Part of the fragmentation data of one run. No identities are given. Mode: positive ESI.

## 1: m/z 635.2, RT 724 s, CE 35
616.7; 69 | 572.4; 20 | 549.1; 47 | 543.2; 14 | 541.2; 25 | 537.1; 100 | 519.0; 26 | 514.4; 22 | 502.7; 12 | 501.1; 38 | 499.1; 58 | 489.0; 30 | 454.6; 27 | 389.4; 11 | 337.1; 46 | 327.2; 9 | 296.5; 27 | 283.3; 18

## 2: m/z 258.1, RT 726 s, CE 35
103.9; 100

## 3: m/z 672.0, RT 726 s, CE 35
654.2; 18 | 612.0; 44 | 574.1; 100 | 573.3; 52 | 556.1; 28 | 540.3; 65 | 526.1; 23 | 509.3; 13 | 482.2; 23 | 445.0; 15 | 443.1; 13 | 419.0; 11 | 410.8; 30 | 388.9; 33 | 387.0; 16 | 378.2; 21 | 262.0; 27 | 258.0; 16

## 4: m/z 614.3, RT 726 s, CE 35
560.4; 11 | 525.3; 7 | 516.0; 100 | 495.2; 28 | 482.3; 24 | 452.1; 25 | 423.2; 11 | 416.8; 3 | 396.9; 3 | 368.7; 5 | 333.3; 20 | 316.4; 9 | 309.7; 10 | 308.4; 19 | 307.5; 80 | 306.5; 12 | 305.4; 2 | 280.2; 13

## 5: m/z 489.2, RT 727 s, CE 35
472.3; 100 | 471.6; 10 | 404.3; 8 | 396.9; 50 | 390.8; 55 | 374.4; 21 | 339.4; 15 | 335.4; 17 | 333.7; 8 | 327.3; 7 | 259.0; 8

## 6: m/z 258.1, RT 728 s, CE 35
103.9; 100

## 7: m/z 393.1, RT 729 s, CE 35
247.0; 100 | 147.9; 27 | 146.9; 4 | 129.9; 5

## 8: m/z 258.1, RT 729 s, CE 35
210.9; 6 | 104.9; 100 | 103.9; 64

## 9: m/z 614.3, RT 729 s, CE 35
596.8; 7 | 516.0; 100 | 515.4; 18 | 495.0; 10 | 467.0; 28 | 460.0; 3 | 452.2; 2 | 433.4; 4 | 418.2; 3 | 336.8; 3 | 333.5; 14 | 309.5; 4 | 308.4; 4 | 307.5; 70 | 306.4; 3 | 305.6; 7 | 204.7; 4

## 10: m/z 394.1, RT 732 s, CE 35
247.0; 100 | 173.0; 2 | 148.0; 27 | 129.9; 3

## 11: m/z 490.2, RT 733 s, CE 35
472.4; 3 | 393.0; 2 | 296.4; 2 | 240.4; 2 | 147.9; 100

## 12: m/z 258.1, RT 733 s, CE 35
211.0; 2 | 104.9; 100 | 103.9; 60

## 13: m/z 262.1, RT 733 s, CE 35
245.1; 3 | 132.9; 100 | 86.9; 7

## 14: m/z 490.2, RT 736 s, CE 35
472.3; 2 | 240.2; 3 | 147.9; 100

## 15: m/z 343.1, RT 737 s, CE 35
326.0; 2 | 324.9; 100 | 288.7; 5 | 162.9; 4

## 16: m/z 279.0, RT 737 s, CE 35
279.4; 5 | 270.2; 4 | 261.0; 100 | 243.9; 4 | 242.9; 16 | 237.3; 4 | 226.0; 9 | 225.0; 5 | 206.9; 6 | 200.9; 7 | 191.1; 3 | 173.1; 4 | 158.9; 51 | 151.0; 3 | 147.2; 7 | 134.1; 5 | 129.9; 12 | 98.9; 7

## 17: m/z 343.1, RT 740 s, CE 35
324.9; 100 | 288.9; 5 | 162.9; 3

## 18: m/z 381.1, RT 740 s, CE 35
363.3; 5 | 345.4; 3 | 332.2; 3 | 323.5; 6 | 321.2; 9 | 296.1; 3 | 294.9; 3 | 290.9; 6 | 290.3; 100 | 276.4; 10 | 270.2; 16 | 248.0; 9 | 247.1; 12 | 219.1; 10 | 201.3; 8 | 163.9; 4 | 147.7; 5 | 145.1; 2

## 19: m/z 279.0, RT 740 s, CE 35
270.3; 3 | 261.0; 100 | 252.3; 3 | 243.9; 3 | 243.2; 20 | 230.9; 4 | 226.1; 8 | 200.8; 3 | 181.0; 2 | 159.0; 12 | 129.9; 3

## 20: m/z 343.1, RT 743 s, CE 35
324.9; 100 | 288.9; 6 | 162.9; 3

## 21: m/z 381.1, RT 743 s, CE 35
291.4; 11 | 290.4; 100 | 278.2; 5 | 247.1; 3 | 219.0; 27 | 217.3; 3 | 200.8; 11 | 151.1; 2

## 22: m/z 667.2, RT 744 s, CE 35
649.5; 7 | 648.8; 100 | 569.2; 9 | 568.3; 17 | 551.0; 5 | 504.9; 36 | 503.5; 4 | 486.7; 85 | 468.9; 14 | 458.9; 7 | 450.6; 11 | 404.7; 4 | 338.2; 5 | 325.1; 39 | 320.9; 3 | 289.1; 5 | 271.0; 12 | 249.0; 3

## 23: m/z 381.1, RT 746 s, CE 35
369.5; 6 | 308.1; 13 | 290.9; 100 | 219.1; 45 | 200.9; 45

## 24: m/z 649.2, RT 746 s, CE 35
613.2; 3 | 486.8; 35 | 325.0; 100 | 288.9; 21 | 271.0; 9 | 259.1; 5 | 253.1; 6 | 241.0; 3

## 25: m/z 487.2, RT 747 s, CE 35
469.3; 3 | 431.0; 19 | 429.4; 6 | 325.1; 100 | 307.0; 19 | 291.3; 15 | 288.8; 38 | 270.9; 20 | 261.7; 4 | 235.2; 12

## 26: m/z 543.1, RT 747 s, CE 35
483.2; 3 | 381.1; 100 | 371.1; 4 | 363.2; 12

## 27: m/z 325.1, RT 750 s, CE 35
308.0; 12 | 290.0; 100 | 289.3; 18 | 272.0; 34 | 269.4; 3 | 264.2; 3 | 260.0; 8 | 259.4; 8 | 254.0; 8 | 224.0; 3 | 218.0; 4 | 217.1; 3 | 163.9; 7 | 162.8; 9 | 145.8; 5 | 144.7; 3 | 127.0; 3

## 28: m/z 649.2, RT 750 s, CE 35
632.3; 3 | 505.5; 2 | 487.9; 16 | 486.9; 19 | 485.8; 2 | 453.9; 2 | 428.8; 2 | 371.2; 7 | 366.4; 4 | 325.9; 75 | 324.9; 100 | 307.2; 17 | 289.8; 11 | 288.8; 27 | 271.2; 10 | 258.9; 3 | 253.1; 6 | 224.2; 9

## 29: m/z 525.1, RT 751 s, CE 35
363.0; 100 | 354.2; 5

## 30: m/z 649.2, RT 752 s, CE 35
486.8; 6 | 486.1; 2 | 325.0; 100 | 307.0; 3 | 288.9; 27 | 271.0; 12 | 253.1; 6 | 247.1; 2 | 241.1; 5 | 235.2; 2 | 223.0; 3 | 207.0; 4

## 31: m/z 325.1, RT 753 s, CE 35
308.0; 7 | 289.9; 100 | 289.1; 16 | 272.0; 27 | 260.0; 9 | 259.3; 8 | 254.1; 8 | 248.1; 5 | 224.0; 2 | 163.9; 5 | 162.9; 5 | 145.9; 4 | 144.8; 4 | 128.0; 2 | 127.0; 3

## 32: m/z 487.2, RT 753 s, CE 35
469.1; 7 | 389.3; 2 | 371.4; 5 | 325.0; 100 | 288.6; 44 | 286.8; 4 | 271.1; 9 | 237.2; 6 | 223.3; 5 | 205.1; 3 | 192.8; 13 | 163.0; 4

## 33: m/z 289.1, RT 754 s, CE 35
271.0; 100 | 253.0; 33 | 243.0; 12 | 241.0; 9 | 229.3; 7 | 225.0; 9 | 223.1; 11 | 217.1; 7 | 215.0; 8 | 211.0; 7 | 199.1; 7 | 181.0; 14 | 170.9; 8 | 164.9; 10 | 163.0; 12 | 144.9; 20 | 128.9; 7 | 126.9; 24

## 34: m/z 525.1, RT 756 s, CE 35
364.2; 3 | 363.0; 100 | 273.0; 2

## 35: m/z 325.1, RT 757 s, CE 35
309.0; 14 | 290.9; 100 | 290.2; 12 | 289.0; 20 | 288.3; 5 | 273.0; 26 | 271.0; 9 | 261.0; 10 | 260.2; 8 | 258.7; 5 | 255.0; 11 | 164.9; 8 | 164.0; 4 | 162.9; 5 | 146.8; 3 | 144.8; 5 | 129.0; 4 | 126.8; 6

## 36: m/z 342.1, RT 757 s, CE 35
325.0; 100 | 288.9; 45 | 271.0; 9 | 263.3; 2 | 258.8; 3 | 253.2; 2 | 246.9; 3 | 223.2; 3 | 180.1; 8 | 162.9; 5 | 145.0; 6 | 130.1; 3

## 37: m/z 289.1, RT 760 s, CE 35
271.1; 100 | 260.9; 8 | 259.1; 10 | 253.0; 41 | 243.1; 9 | 241.1; 6 | 225.1; 7 | 222.9; 12 | 213.2; 6 | 211.0; 14 | 199.1; 7 | 180.9; 7 | 169.1; 6 | 162.9; 10 | 144.9; 11 | 127.0; 29 | 110.9; 6 | 96.8; 7

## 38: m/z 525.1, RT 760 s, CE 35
363.2; 100 | 354.2; 8

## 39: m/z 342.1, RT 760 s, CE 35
324.9; 100 | 288.9; 36 | 271.0; 9 | 258.6; 3 | 180.0; 7 | 162.9; 4 | 144.9; 4

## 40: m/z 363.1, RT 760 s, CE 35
350.8; 11 | 345.3; 38 | 328.1; 31 | 327.1; 37 | 326.1; 49 | 319.8; 7 | 282.2; 25 | 281.4; 100 | 273.1; 61 | 272.2; 16 | 259.1; 13 | 256.8; 22 | 256.1; 11 | 239.9; 10 | 231.1; 16 | 203.1; 14 | 200.9; 68 | 163.0; 15

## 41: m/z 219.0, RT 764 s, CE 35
200.8; 100 | 191.1; 18 | 189.0; 3 | 183.9; 2 | 183.0; 60 | 174.9; 15 | 173.2; 15 | 172.3; 9 | 165.1; 3 | 162.8; 8 | 161.2; 5 | 155.1; 4 | 137.0; 5 | 114.7; 4 | 113.8; 4 | 96.8; 8 | 95.9; 8

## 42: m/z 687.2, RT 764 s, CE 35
525.2; 100 | 363.2; 7

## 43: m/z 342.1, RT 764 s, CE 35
324.9; 100 | 296.0; 6 | 289.0; 53 | 271.0; 7 | 258.9; 16 | 241.1; 2 | 218.1; 15 | 130.0; 8

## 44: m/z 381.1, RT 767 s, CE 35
363.2; 44 | 321.1; 12 | 290.9; 10 | 234.3; 13 | 219.0; 100 | 201.0; 39

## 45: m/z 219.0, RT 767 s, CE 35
202.2; 52 | 201.1; 68 | 200.3; 15 | 191.0; 86 | 189.1; 9 | 184.0; 36 | 183.0; 100 | 182.0; 66 | 177.2; 22 | 173.0; 26 | 164.0; 12 | 163.0; 11 | 159.1; 18 | 145.1; 41 | 140.9; 57 | 129.8; 42 | 97.0; 68

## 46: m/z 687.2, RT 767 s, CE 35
525.2; 100 | 363.1; 7

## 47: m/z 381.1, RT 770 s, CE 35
362.9; 4 | 290.7; 21 | 290.1; 31 | 270.2; 6 | 248.9; 11 | 219.0; 100 | 218.1; 4 | 207.0; 4 | 201.0; 22

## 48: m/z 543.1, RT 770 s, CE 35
525.3; 3 | 453.2; 6 | 381.2; 100 | 371.2; 3 | 363.1; 8

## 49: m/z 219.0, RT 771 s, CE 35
201.9; 8 | 201.0; 100 | 200.2; 28 | 191.0; 37 | 183.8; 7 | 183.0; 7 | 182.1; 34 | 177.0; 13 | 175.1; 19 | 173.1; 23 | 164.2; 7 | 147.3; 7 | 134.9; 8 | 129.9; 17 | 123.2; 6 | 120.8; 8 | 108.9; 12 | 107.2; 6

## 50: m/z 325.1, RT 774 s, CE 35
308.1; 9 | 289.9; 100 | 288.6; 4 | 272.0; 21 | 270.3; 2 | 269.2; 10 | 268.3; 4 | 260.1; 6 | 259.3; 6 | 253.9; 8 | 224.0; 3 | 217.7; 3 | 163.9; 5 | 162.9; 4 | 145.0; 5 | 127.9; 5

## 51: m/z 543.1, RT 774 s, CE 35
381.1; 100 | 363.1; 4

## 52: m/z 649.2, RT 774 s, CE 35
631.2; 4 | 629.8; 4 | 619.4; 3 | 580.4; 3 | 551.0; 3 | 486.7; 44 | 366.9; 4 | 325.0; 100 | 307.2; 3 | 306.5; 11 | 288.8; 15 | 277.0; 7 | 270.8; 4 | 253.1; 14 | 235.3; 6 | 216.9; 3

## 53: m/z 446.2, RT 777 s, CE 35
428.0; 48 | 342.9; 8 | 325.0; 93 | 324.3; 22 | 314.3; 3 | 307.1; 5 | 288.9; 33 | 284.0; 100 | 283.3; 7 | 277.0; 3 | 271.0; 9 | 266.1; 61 | 265.5; 17 | 258.6; 8 | 254.2; 2 | 162.9; 22 | 145.0; 16 | 126.8; 5

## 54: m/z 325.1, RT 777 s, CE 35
307.9; 10 | 289.8; 100 | 272.0; 19 | 271.3; 3 | 270.3; 8 | 269.2; 20 | 268.1; 5 | 260.1; 6 | 259.3; 13 | 254.0; 8 | 218.0; 3 | 215.3; 3 | 163.8; 10 | 162.9; 5 | 146.0; 3 | 144.7; 3 | 128.1; 3 | 127.0; 3

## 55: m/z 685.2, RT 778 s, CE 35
667.1; 28 | 648.9; 45 | 639.0; 27 | 604.5; 45 | 505.3; 20 | 504.5; 36 | 487.1; 39 | 486.4; 89 | 467.1; 14 | 343.1; 12 | 324.8; 100 | 317.2; 8 | 306.9; 17 | 294.0; 18

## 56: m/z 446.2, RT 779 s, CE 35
428.1; 14 | 410.1; 2 | 342.8; 9 | 324.8; 91 | 313.0; 6 | 306.8; 5 | 289.4; 2 | 288.8; 22 | 283.9; 100 | 276.7; 7 | 271.0; 3 | 266.2; 70 | 265.5; 22 | 258.8; 11 | 180.9; 4 | 162.7; 15 | 144.9; 21 | 127.0; 9

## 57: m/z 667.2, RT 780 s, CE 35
650.2; 6 | 649.5; 20 | 648.8; 48 | 612.6; 4 | 545.3; 4 | 505.0; 14 | 488.3; 5 | 487.5; 31 | 486.7; 76 | 450.6; 12 | 432.7; 3 | 343.1; 5 | 325.8; 25 | 324.9; 100 | 313.4; 9 | 289.0; 29 | 253.2; 16 | 195.1; 5

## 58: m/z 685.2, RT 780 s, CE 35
649.0; 20 | 640.7; 52 | 598.6; 12 | 523.2; 72 | 519.3; 48 | 514.3; 56 | 487.0; 100 | 433.3; 33 | 352.2; 21 | 344.0; 41 | 343.2; 43 | 341.1; 49 | 332.7; 34 | 324.8; 29 | 258.9; 16 | 202.8; 34

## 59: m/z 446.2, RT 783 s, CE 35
429.7; 2 | 427.9; 39 | 418.3; 12 | 360.1; 17 | 342.7; 10 | 324.8; 100 | 307.1; 3 | 288.9; 18 | 287.8; 6 | 284.0; 100 | 266.1; 53 | 265.5; 10 | 259.0; 4 | 253.3; 3 | 248.0; 4 | 245.1; 4 | 163.1; 3 | 145.0; 7

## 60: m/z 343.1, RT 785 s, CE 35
343.3; 7 | 326.0; 55 | 325.3; 100 | 315.3; 5 | 313.2; 3 | 307.7; 5 | 289.9; 57 | 272.2; 4 | 265.1; 4 | 260.2; 5 | 258.9; 7 | 258.2; 7 | 240.1; 5 | 224.1; 4 | 181.1; 11 | 180.0; 7 | 163.9; 6 | 162.8; 5

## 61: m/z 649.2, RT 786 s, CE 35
633.0; 50 | 603.7; 33 | 551.3; 39 | 383.6; 24 | 371.3; 34 | 369.1; 80 | 352.5; 23 | 343.7; 100 | 325.2; 58 | 307.1; 45 | 270.2; 20

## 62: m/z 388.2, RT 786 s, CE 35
343.2; 9 | 342.5; 6 | 325.0; 100 | 306.9; 17 | 303.0; 3 | 299.2; 4 | 289.1; 26 | 288.5; 30 | 276.7; 12 | 270.8; 13 | 258.9; 26 | 256.2; 4 | 246.9; 5 | 226.0; 42 | 208.0; 28 | 162.9; 36 | 144.9; 35 | 126.9; 43

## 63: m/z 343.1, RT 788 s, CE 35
326.0; 35 | 325.0; 100 | 316.2; 5 | 315.1; 14 | 296.1; 3 | 289.9; 17 | 289.0; 4 | 279.3; 3 | 269.5; 5 | 265.0; 3 | 247.2; 5 | 243.3; 6 | 229.0; 10 | 219.3; 3 | 217.2; 2 | 163.9; 4 | 163.0; 4 | 148.9; 5

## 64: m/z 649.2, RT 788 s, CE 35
649.5; 70 | 605.5; 25 | 591.3; 16 | 590.4; 28 | 548.2; 53 | 486.7; 22 | 370.5; 18 | 369.3; 15 | 368.5; 89 | 366.4; 44 | 326.0; 89 | 324.9; 32 | 307.9; 31 | 297.4; 69 | 289.7; 100

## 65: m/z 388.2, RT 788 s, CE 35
370.3; 6 | 360.2; 2 | 342.4; 2 | 324.7; 100 | 306.7; 18 | 288.8; 57 | 271.3; 6 | 258.7; 17 | 247.0; 8 | 243.2; 4 | 225.9; 36 | 208.1; 34 | 181.1; 2 | 173.0; 2 | 162.9; 16 | 144.9; 30 | 126.9; 20

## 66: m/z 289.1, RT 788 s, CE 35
271.0; 100 | 259.0; 5 | 253.1; 33 | 243.1; 9 | 241.1; 6 | 235.2; 6 | 229.0; 4 | 224.9; 5 | 222.8; 7 | 210.8; 9 | 199.0; 4 | 197.1; 4 | 169.0; 5 | 162.9; 7 | 144.8; 7 | 126.9; 39 | 116.9; 5 | 98.9; 5

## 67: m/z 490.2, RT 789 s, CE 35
327.7; 6 | 324.9; 2 | 310.3; 3 | 309.5; 3 | 147.9; 100

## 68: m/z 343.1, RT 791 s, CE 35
326.0; 87 | 324.9; 100 | 315.2; 7 | 306.9; 10 | 301.2; 6 | 299.4; 10 | 289.9; 30 | 289.1; 29 | 287.3; 6 | 284.2; 14 | 271.9; 19 | 263.2; 7 | 254.1; 6 | 247.8; 13 | 211.9; 7 | 163.9; 9 | 146.1; 6 | 138.8; 5

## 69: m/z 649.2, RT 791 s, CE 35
632.3; 22 | 630.2; 26 | 583.5; 96 | 520.5; 33 | 516.7; 15 | 514.8; 100 | 464.9; 39 | 452.1; 20 | 383.3; 72 | 366.8; 10 | 334.2; 31 | 326.1; 48 | 324.5; 26 | 288.9; 20 | 277.3; 14 | 271.9; 12 | 258.0; 15 | 203.3; 18

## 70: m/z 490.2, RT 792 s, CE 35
327.7; 8 | 324.8; 3 | 309.9; 12 | 296.3; 3 | 148.0; 100

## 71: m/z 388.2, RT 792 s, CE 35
370.5; 12 | 342.9; 8 | 333.4; 3 | 324.8; 99 | 306.9; 42 | 289.0; 100 | 276.7; 4 | 270.8; 11 | 258.8; 38 | 255.0; 5 | 252.8; 3 | 226.0; 22 | 211.1; 4 | 207.9; 39 | 162.9; 62 | 162.3; 8 | 145.0; 37 | 127.0; 73

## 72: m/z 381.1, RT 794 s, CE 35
321.2; 3 | 267.0; 3 | 219.0; 100 | 200.9; 86 | 167.1; 5

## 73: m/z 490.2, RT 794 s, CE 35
327.7; 8 | 324.9; 4 | 309.9; 9 | 294.4; 2 | 148.0; 100

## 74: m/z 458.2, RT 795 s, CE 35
458.2; 25 | 441.1; 12 | 440.3; 100 | 422.3; 17 | 411.6; 10 | 404.3; 10 | 358.2; 25 | 306.8; 10 | 296.1; 31 | 278.4; 52 | 134.1; 29

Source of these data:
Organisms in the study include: Daucus carota, Capsicum annuum, Malus pumila, Brassica oleracea var. italica
Acquired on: LTQ-FT (Thermo Fisher Scientific)
This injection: isolate: KDRI2022_SE62_KP015; organism: Fragaria x ananassa; tissue: fruit
Project: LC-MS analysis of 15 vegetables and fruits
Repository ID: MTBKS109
